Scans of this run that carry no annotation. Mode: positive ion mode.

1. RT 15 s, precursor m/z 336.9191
m=188.9914 i=59 | m=207.0024 i=91 | m=212.9911 i=46 | m=216.9865 i=81 | m=224.9912 i=46 |
m=231.0023 i=999 | m=234.9971 i=63 | m=241.0045 i=48 | m=243.0025 i=917 | m=246.9960 i=63 |
m=249.0129 i=248 | m=255.0020 i=51 | m=261.0131 i=306 | m=273.0130 i=213 | m=277.0081 i=82 |
m=291.0238 i=240 | m=309.0344 i=98 | m=319.0187 i=81

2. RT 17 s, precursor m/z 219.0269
m=101.0085 i=65 | m=119.0191 i=170 | m=129.0033 i=480 | m=131.0191 i=117 | m=137.0191 i=69 |
m=143.0191 i=246 | m=147.0139 i=999 | m=155.0191 i=104 | m=159.0140 i=297 | m=159.0504 i=148 |
m=161.0297 i=196 | m=173.0298 i=217 | m=177.0246 i=248 | m=177.0607 i=83 | m=190.9891 i=115 |
m=191.0764 i=76 | m=196.0455 i=113 | m=200.9729 i=60

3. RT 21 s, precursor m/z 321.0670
m=155.0189 i=61 | m=173.0297 i=94 | m=201.0244 i=618 | m=213.0245 i=226 | m=219.0353 i=999 |
m=231.0353 i=230 | m=249.0457 i=106 | m=321.0673 i=86

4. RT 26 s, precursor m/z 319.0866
m=121.0647 i=45 | m=125.0230 i=47 | m=146.1178 i=46 | m=155.0186 i=61 | m=157.0359 i=46 |
m=157.0496 i=130 | m=173.0297 i=69 | m=173.0655 i=99 | m=175.0466 i=49 | m=199.0452 i=697 |
m=211.0453 i=185 | m=217.0559 i=999 | m=229.0560 i=270 | m=247.0671 i=104

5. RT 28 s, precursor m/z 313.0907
m=63.0781 i=35 | m=70.0654 i=87 | m=84.0811 i=73 | m=139.1227 i=41 | m=167.0704 i=131 |
m=253.0553 i=55 | m=295.1313 i=78 | m=313.0903 i=999

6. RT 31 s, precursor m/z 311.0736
m=70.0655 i=145 | m=84.0811 i=69 | m=112.0863 i=51 | m=114.0663 i=50 | m=122.0707 i=40 |
m=177.1778 i=41 | m=185.0413 i=50 | m=249.0636 i=49 | m=252.1341 i=57 | m=266.2392 i=50 |
m=279.1377 i=44 | m=291.9390 i=44 | m=293.1494 i=57 | m=311.0737 i=999

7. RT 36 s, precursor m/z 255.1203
m=70.0654 i=39 | m=84.0811 i=38 | m=99.0870 i=18 | m=107.0485 i=17 | m=114.0654 i=21 |
m=148.1118 i=43 | m=149.0595 i=34 | m=160.0760 i=56 | m=175.1227 i=43 | m=177.0546 i=24 |
m=181.0853 i=29 | m=196.1158 i=43 | m=219.1494 i=39 | m=232.0516 i=25 | m=237.0739 i=46 |
m=237.1262 i=33 | m=237.1600 i=49 | m=255.1204 i=999

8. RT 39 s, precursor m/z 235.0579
m=87.0440 i=63 | m=89.0596 i=50 | m=103.0390 i=101 | m=114.0052 i=29 | m=121.0860 i=32 |
m=123.0790 i=60 | m=135.0806 i=28 | m=189.0431 i=73 | m=207.0536 i=50 | m=217.0968 i=33 |
m=235.0577 i=999

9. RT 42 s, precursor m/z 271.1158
m=51.0146 i=41 | m=70.0655 i=81 | m=108.0439 i=46 | m=112.0866 i=49 | m=131.1235 i=42 |
m=154.0864 i=72 | m=156.0116 i=82 | m=212.1464 i=78 | m=221.0916 i=64 | m=230.0423 i=74 |
m=253.1544 i=70 | m=271.1151 i=999

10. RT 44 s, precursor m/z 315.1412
m=50.9374 i=39 | m=68.0934 i=54 | m=81.0336 i=61 | m=142.9381 i=56 | m=155.1197 i=70 |
m=163.0377 i=66 | m=239.0231 i=103 | m=257.0337 i=203 | m=285.0275 i=121 | m=297.0301 i=111 |
m=315.1411 i=999

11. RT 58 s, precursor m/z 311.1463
m=50.9853 i=52 | m=70.0654 i=208 | m=82.0869 i=54 | m=112.0867 i=102 | m=175.0334 i=74 |
m=181.0837 i=167 | m=277.2948 i=66 | m=311.1474 i=999

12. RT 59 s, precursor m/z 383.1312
m=105.1126 i=62 | m=164.9468 i=65 | m=166.8475 i=57 | m=185.0422 i=156 | m=220.0715 i=104 |
m=221.0778 i=131 | m=261.8142 i=73 | m=321.9580 i=79 | m=383.1343 i=999

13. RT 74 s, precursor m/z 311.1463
m=55.0853 i=33 | m=67.0988 i=34 | m=70.0655 i=91 | m=83.0281 i=41 | m=88.9750 i=43 |
m=165.1985 i=48 | m=184.1453 i=42 | m=192.9249 i=44 | m=293.1357 i=51 | m=311.1467 i=999

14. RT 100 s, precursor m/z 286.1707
m=50.0502 i=24 | m=149.1045 i=34 | m=150.0932 i=29 | m=187.8508 i=40 | m=226.0933 i=48 |
m=244.9752 i=61 | m=254.0894 i=109 | m=268.1593 i=150 | m=286.1705 i=999

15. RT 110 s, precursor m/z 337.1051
m=58.0648 i=43 | m=111.9036 i=51 | m=234.1241 i=373 | m=236.9763 i=61 | m=256.8533 i=65 |
m=337.1005 i=999

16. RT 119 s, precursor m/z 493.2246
m=73.0478 i=64 | m=141.9723 i=72 | m=199.0929 i=77 | m=205.0473 i=264 | m=266.0766 i=75 |
m=493.2259 i=999

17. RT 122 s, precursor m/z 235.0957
m=103.0390 i=75 | m=147.0804 i=78 | m=157.1020 i=56 | m=175.0759 i=108 | m=191.0709 i=85 |
m=204.0794 i=63 | m=235.0945 i=999

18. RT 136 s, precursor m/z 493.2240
m=50.0760 i=32 | m=52.0238 i=30 | m=205.0475 i=284 | m=223.0932 i=51 | m=266.0757 i=96 |
m=287.1104 i=51 | m=419.1913 i=68 | m=493.2258 i=999

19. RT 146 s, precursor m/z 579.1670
m=54.9774 i=39 | m=68.8891 i=29 | m=75.0668 i=31 | m=80.0409 i=37 | m=82.0087 i=30 |
m=82.9625 i=37 | m=119.9373 i=43 | m=123.8405 i=34 | m=175.0368 i=42 | m=205.0474 i=151 |
m=237.0738 i=140 | m=365.0852 i=107 | m=419.9292 i=38 | m=524.3417 i=39 | m=579.1641 i=999

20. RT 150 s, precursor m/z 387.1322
m=213.0435 i=272 | m=231.0542 i=999 | m=249.0648 i=443 | m=254.0697 i=45 | m=255.1521 i=55 |
m=387.1326 i=369

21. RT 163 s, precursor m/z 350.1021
m=123.1170 i=20 | m=143.0943 i=35 | m=145.0492 i=19 | m=202.1077 i=44 | m=216.1228 i=17 |
m=243.1471 i=24 | m=294.0762 i=119 | m=322.0714 i=435 | m=350.1026 i=999

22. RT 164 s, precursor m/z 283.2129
m=70.0655 i=999 | m=112.0869 i=724 | m=283.2130 i=177

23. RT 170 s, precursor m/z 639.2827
m=86.0965 i=64 | m=87.0441 i=151 | m=89.0600 i=107 | m=116.0708 i=206 | m=120.0808 i=96 |
m=197.0786 i=134 | m=213.0737 i=158 | m=243.0841 i=78 | m=263.1389 i=168 | m=265.1553 i=88 |
m=295.1656 i=118 | m=313.1767 i=130 | m=323.1619 i=89 | m=417.1721 i=230 | m=639.2827 i=999

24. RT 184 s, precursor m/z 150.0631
m=105.0332 i=235 | m=106.0364 i=794 | m=150.0625 i=999

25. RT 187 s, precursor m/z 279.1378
m=81.0701 i=85 | m=93.0700 i=76 | m=95.0855 i=80 | m=111.0805 i=77 | m=125.0597 i=108 |
m=133.1012 i=159 | m=135.1169 i=91 | m=175.1118 i=141 | m=193.1223 i=99 | m=199.0756 i=89 |
m=211.0755 i=167 | m=223.0755 i=327 | m=225.0913 i=149 | m=237.0910 i=301 | m=251.1068 i=156 |
m=261.1281 i=163 | m=261.1847 i=151 | m=279.1361 i=999

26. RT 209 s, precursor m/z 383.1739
m=123.0417 i=67 | m=203.0953 i=209 | m=221.1060 i=81 | m=229.0748 i=470 | m=247.0854 i=999 |
m=265.0965 i=58 | m=383.1682 i=238

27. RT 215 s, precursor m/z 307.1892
m=93.0700 i=50 | m=95.0855 i=55 | m=99.0804 i=45 | m=107.0858 i=49 | m=109.0649 i=50 |
m=111.0806 i=61 | m=121.0646 i=45 | m=121.1014 i=45 | m=123.0803 i=59 | m=145.1012 i=54 |
m=151.0742 i=51 | m=163.1117 i=55 | m=175.0397 i=58 | m=182.1183 i=50 | m=261.1850 i=48 |
m=271.1704 i=53 | m=289.1792 i=171 | m=307.1885 i=999

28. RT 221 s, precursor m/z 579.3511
m=89.0595 i=68 | m=127.1587 i=55 | m=167.0712 i=58 | m=180.1014 i=62 | m=353.1914 i=103 |
m=379.2101 i=79 | m=463.2655 i=160 | m=521.3086 i=67 | m=579.3502 i=999

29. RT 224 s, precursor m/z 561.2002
m=89.0598 i=40 | m=179.0013 i=69 | m=197.0120 i=420 | m=215.0226 i=171 | m=295.0852 i=380 |
m=313.0965 i=127 | m=323.0803 i=999 | m=323.1182 i=54 | m=341.0929 i=112

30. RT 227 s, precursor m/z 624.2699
m=89.0597 i=65 | m=229.0764 i=45 | m=321.0992 i=85 | m=322.1075 i=999 | m=334.1060 i=213 |
m=335.1163 i=86 | m=336.1236 i=91 | m=402.4298 i=44 | m=484.1626 i=75 | m=499.1858 i=484 |
m=500.1947 i=322 | m=624.2704 i=702

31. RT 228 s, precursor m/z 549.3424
m=299.1757 i=469 | m=300.1832 i=999 | m=424.2589 i=77 | m=425.2679 i=127 | m=549.3444 i=421

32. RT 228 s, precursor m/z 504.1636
m=170.0578 i=17 | m=263.0941 i=79 | m=264.1021 i=47 | m=275.0932 i=20 | m=279.1259 i=55 |
m=290.1166 i=14 | m=292.0968 i=111 | m=307.1202 i=293 | m=320.0938 i=20 | m=335.1165 i=12 |
m=336.1247 i=16 | m=460.1400 i=60 | m=472.1380 i=14 | m=474.1167 i=45 | m=488.1345 i=32 |
m=489.1404 i=100 | m=504.1654 i=999

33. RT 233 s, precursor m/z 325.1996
m=71.0495 i=87 | m=81.0700 i=74 | m=93.0700 i=71 | m=95.0854 i=85 | m=97.0648 i=94 |
m=99.0441 i=180 | m=107.0855 i=81 | m=109.1012 i=71 | m=123.0806 i=81 | m=125.0959 i=101 |
m=137.0961 i=60 | m=149.0964 i=60 | m=151.0757 i=77 | m=155.1064 i=67 | m=165.0910 i=93 |
m=289.1792 i=112 | m=307.1895 i=105 | m=325.1983 i=999

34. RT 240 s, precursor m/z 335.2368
m=95.0841 i=76 | m=119.0855 i=69 | m=157.1011 i=59 | m=183.1168 i=80 | m=199.1479 i=73 |
m=209.1325 i=931 | m=223.1482 i=91 | m=227.1431 i=521 | m=235.1482 i=156 | m=253.1588 i=223 |
m=263.1790 i=59 | m=279.1762 i=58 | m=291.2107 i=88 | m=292.0966 i=102 | m=317.2265 i=652 |
m=320.0920 i=107 | m=321.0994 i=187 | m=335.2397 i=999

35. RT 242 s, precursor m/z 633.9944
m=58.0657 i=80 | m=72.0811 i=999 | m=131.0493 i=87 | m=249.0547 i=193 | m=336.1245 i=46 |
m=372.8216 i=201 | m=375.9587 i=80 | m=544.9097 i=54

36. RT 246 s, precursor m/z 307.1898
m=69.0702 i=75 | m=71.0858 i=82 | m=81.0701 i=92 | m=93.0700 i=79 | m=95.0856 i=115 |
m=99.0805 i=97 | m=107.0856 i=96 | m=121.1011 i=81 | m=123.0805 i=92 | m=135.0804 i=75 |
m=145.1011 i=78 | m=153.0911 i=94 | m=163.1113 i=77 | m=191.1072 i=86 | m=193.1225 i=232 |
m=271.1693 i=98 | m=289.1793 i=260 | m=307.1884 i=999

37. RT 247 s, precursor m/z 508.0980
m=58.0657 i=77 | m=72.0811 i=797 | m=217.0857 i=44 | m=246.9251 i=543 | m=322.1075 i=179 |
m=336.1230 i=515 | m=337.1309 i=999 | m=437.0244 i=421

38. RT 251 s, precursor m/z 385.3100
m=81.0702 i=356 | m=83.0857 i=230 | m=93.0700 i=230 | m=95.0856 i=283 | m=97.1013 i=226 |
m=105.0335 i=642 | m=107.0855 i=313 | m=109.1014 i=221 | m=123.1168 i=328 | m=129.0910 i=202 |
m=133.1012 i=231 | m=135.1167 i=202 | m=145.1014 i=203 | m=149.0598 i=987 | m=159.1168 i=199 |
m=349.2896 i=203 | m=367.2992 i=199 | m=385.3127 i=999

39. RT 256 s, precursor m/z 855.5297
m=355.2632 i=40 | m=393.2113 i=44 | m=411.2208 i=92 | m=429.2292 i=148 | m=447.2450 i=960 |
m=465.1861 i=53 | m=465.2523 i=999 | m=483.2607 i=95 | m=488.2696 i=58

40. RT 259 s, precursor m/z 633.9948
m=58.0657 i=120 | m=72.0811 i=999 | m=217.0862 i=49 | m=321.1005 i=40 | m=336.1231 i=205 |
m=372.8213 i=200 | m=562.9250 i=66

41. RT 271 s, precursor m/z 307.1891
m=67.0546 i=70 | m=71.0859 i=98 | m=81.0702 i=98 | m=85.0651 i=63 | m=93.0699 i=71 |
m=95.0857 i=87 | m=99.0804 i=65 | m=107.0856 i=85 | m=119.0854 i=74 | m=145.1013 i=66 |
m=151.0754 i=94 | m=163.1118 i=78 | m=179.1064 i=81 | m=193.1223 i=201 | m=261.1854 i=68 |
m=289.1800 i=257 | m=289.2159 i=76 | m=307.1883 i=999

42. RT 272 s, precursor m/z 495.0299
m=131.0492 i=75 | m=221.0598 i=51 | m=234.0677 i=113 | m=246.9252 i=220 | m=249.0549 i=87 |
m=262.0626 i=181 | m=263.0703 i=52 | m=304.9307 i=999 | m=307.0604 i=45 | m=308.0681 i=172 |
m=477.0195 i=165

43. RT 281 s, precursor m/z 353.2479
m=81.0700 i=113 | m=93.0699 i=96 | m=95.0855 i=148 | m=107.0854 i=119 | m=109.1013 i=97 |
m=119.0854 i=85 | m=125.0961 i=100 | m=131.0857 i=81 | m=145.1016 i=90 | m=157.1010 i=77 |
m=159.1168 i=250 | m=173.1327 i=91 | m=211.1480 i=132 | m=243.1745 i=75 | m=277.1945 i=72 |
m=317.2270 i=104 | m=335.2372 i=541 | m=353.2497 i=999

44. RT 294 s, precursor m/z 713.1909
m=105.0336 i=49 | m=149.0599 i=242 | m=179.0015 i=45 | m=197.0122 i=251 | m=215.0224 i=113 |
m=267.0540 i=194 | m=285.0649 i=48 | m=371.0804 i=157 | m=399.0753 i=999 | m=417.0861 i=107

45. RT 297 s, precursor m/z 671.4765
m=337.2043 i=77 | m=355.2159 i=292 | m=357.1487 i=50 | m=373.2265 i=999 | m=391.2368 i=64 |
m=396.2417 i=65 | m=671.4761 i=106

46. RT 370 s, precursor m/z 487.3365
m=95.0855 i=50 | m=137.1325 i=59 | m=285.1848 i=50 | m=381.3154 i=48 | m=423.3259 i=248 |
m=441.3354 i=57 | m=469.3314 i=999

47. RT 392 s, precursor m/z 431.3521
m=57.0704 i=254 | m=69.0703 i=202 | m=71.0859 i=295 | m=81.0701 i=840 | m=83.0856 i=269 |
m=85.1013 i=243 | m=93.0698 i=210 | m=95.0855 i=521 | m=107.0858 i=340 | m=109.1011 i=234 |
m=121.1014 i=341 | m=135.1168 i=420 | m=149.1325 i=226 | m=163.1483 i=249 | m=187.1481 i=203 |
m=275.2737 i=340 | m=413.3423 i=476 | m=431.3548 i=999

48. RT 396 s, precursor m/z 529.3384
m=57.0703 i=50 | m=151.0750 i=64 | m=169.0493 i=66 | m=177.0546 i=433 | m=179.0704 i=294 |
m=195.0657 i=78 | m=205.0493 i=167 | m=207.0657 i=199 | m=223.0604 i=776 | m=225.0753 i=42 |
m=233.0448 i=98 | m=241.0707 i=136 | m=251.0551 i=999 | m=269.0657 i=480 | m=279.1222 i=137 |
m=297.1336 i=85 | m=307.1182 i=120 | m=325.1281 i=267

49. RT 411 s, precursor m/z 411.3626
m=57.0704 i=127 | m=69.0703 i=191 | m=81.0701 i=244 | m=83.0858 i=318 | m=93.0700 i=131 |
m=95.0857 i=344 | m=97.1014 i=115 | m=107.0860 i=145 | m=109.1013 i=224 | m=121.1012 i=150 |
m=123.1167 i=145 | m=135.1168 i=155 | m=147.1171 i=159 | m=149.0958 i=127 | m=157.1012 i=148 |
m=161.1325 i=195 | m=393.3524 i=314 | m=411.3654 i=999

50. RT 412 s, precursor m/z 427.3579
m=69.0703 i=260 | m=71.0859 i=146 | m=81.0701 i=230 | m=83.0857 i=146 | m=85.1013 i=130 |
m=95.0857 i=340 | m=97.1012 i=177 | m=107.0854 i=125 | m=109.1012 i=343 | m=121.1011 i=130 |
m=123.1168 i=154 | m=135.1172 i=137 | m=149.1327 i=127 | m=165.0912 i=594 | m=191.1069 i=227 |
m=287.1996 i=126 | m=409.3462 i=312 | m=427.3604 i=999

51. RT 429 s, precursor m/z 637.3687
m=59.0498 i=74 | m=62.9821 i=333 | m=104.9924 i=435 | m=116.9925 i=173 | m=118.9717 i=146 |
m=120.9873 i=72 | m=132.9873 i=251 | m=159.0031 i=82 | m=195.0388 i=116 | m=221.0028 i=127 |
m=341.2034 i=73 | m=382.9848 i=73 | m=402.1708 i=64 | m=422.9827 i=67 | m=424.8707 i=64 |
m=438.3409 i=84 | m=539.8439 i=66 | m=637.3658 i=999

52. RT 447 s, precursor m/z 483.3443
m=57.0706 i=85 | m=59.0497 i=162 | m=71.0860 i=74 | m=83.0858 i=61 | m=90.9760 i=65 |
m=125.0964 i=85 | m=170.1262 i=81 | m=411.1688 i=80 | m=442.2998 i=193 | m=483.3405 i=999

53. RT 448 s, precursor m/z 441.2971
m=57.0704 i=316 | m=69.0700 i=479 | m=81.0702 i=790 | m=83.0854 i=394 | m=95.0858 i=999 |
m=109.1014 i=824 | m=119.0851 i=371 | m=121.1015 i=648 | m=123.1167 i=497 | m=127.1113 i=393 |
m=133.1012 i=593 | m=147.1165 i=528 | m=149.1323 i=815 | m=159.0777 i=624 | m=187.1482 i=365 |
m=217.1952 i=380 | m=315.1565 i=836 | m=403.7486 i=379

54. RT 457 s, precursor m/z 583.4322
m=123.9837 i=60 | m=127.1613 i=67 | m=188.9458 i=75 | m=227.2015 i=111 | m=264.2685 i=323 |
m=265.2728 i=301 | m=282.2799 i=80 | m=299.1623 i=176 | m=300.8633 i=77 | m=301.1464 i=121 |
m=301.1774 i=999 | m=305.1050 i=76 | m=327.1948 i=73 | m=583.4357 i=356

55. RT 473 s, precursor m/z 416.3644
m=150.0676 i=244 | m=151.0755 i=999 | m=152.0838 i=97 | m=191.1066 i=244 | m=416.3649 i=898

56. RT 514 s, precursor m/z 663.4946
m=59.0497 i=72 | m=267.1205 i=999 | m=284.2664 i=50 | m=379.2600 i=122 | m=439.2013 i=72 |
m=495.2651 i=119 | m=663.4963 i=253

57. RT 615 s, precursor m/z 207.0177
m=115.9641 i=999 | m=116.9720 i=53 | m=133.9747 i=417 | m=156.9908 i=64 | m=165.9911 i=87 |
m=184.0017 i=166

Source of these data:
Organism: Homo sapiens
Instrument: Q Exactive
Method: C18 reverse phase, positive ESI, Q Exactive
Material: feces swab
Extract: ethanol-water (9:1)
Clinical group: Staphylococcus aureus device infection
Treatment: bacteriophage therapy with antibiotics
Time: day 20
Project: Bacteriophage
Keywords: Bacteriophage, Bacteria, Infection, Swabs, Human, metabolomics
